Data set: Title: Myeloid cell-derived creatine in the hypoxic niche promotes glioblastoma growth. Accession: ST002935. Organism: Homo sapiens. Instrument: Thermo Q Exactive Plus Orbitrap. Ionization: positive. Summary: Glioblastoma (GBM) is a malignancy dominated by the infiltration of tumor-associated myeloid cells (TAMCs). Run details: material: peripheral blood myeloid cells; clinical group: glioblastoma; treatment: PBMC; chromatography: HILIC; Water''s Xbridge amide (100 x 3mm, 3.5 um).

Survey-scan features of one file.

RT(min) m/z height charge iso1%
3.29 262.758 3.4e4 - -
3.29 236.915 2.7e4 - -
3.29 154.880 2.5e4 - -
3.29 116.891 2.3e4 - -
3.29 155.118 2.3e4 - -
3.29 172.133 1.9e4 - -
3.29 76.076 1.7e4 - -
3.32 449.349 6.7e4 - -
3.32 340.233 4.1e4 - -
3.32 121.974 3.2e4 - -
3.32 228.232 2.1e4 - -
3.32 248.781 1.7e4 - -
3.35 391.245 8.6e4 - -
3.35 245.026 8.2e4 - -
3.35 461.228 6.9e4 - -
3.35 204.831 6.7e4 - -
3.35 234.149 5.3e4 - -
3.35 146.118 4.7e4 - -
3.35 135.079 2.8e4 - -
3.35 123.092 2.2e4 - -
3.35 107.060 1.9e4 - -
3.35 336.691 1.7e4 - -
3.38 243.183 3.1e5 2 36
3.38 521.335 2.9e5 1 30
3.38 122.096 6.0e4 - -
3.38 210.134 1.4e4 - -
3.41 251.185 5.1e4 - -
3.41 300.946 2.8e4 - -
3.41 128.107 2.6e4 - -
3.41 186.113 2.5e4 - -
3.41 83.068 2.5e4 - -
3.41 61.029 2.4e4 - -
3.41 80.032 1.8e4 - -
3.41 88.112 1.8e4 - -
3.41 80.987 1.3e4 - -
3.45 74.060 1.7e5 - -
3.45 854.568 9.6e4 - -
3.45 436.197 8.9e4 - -
3.45 858.599 8.6e4 1 81
3.45 457.125 2.6e4 - -
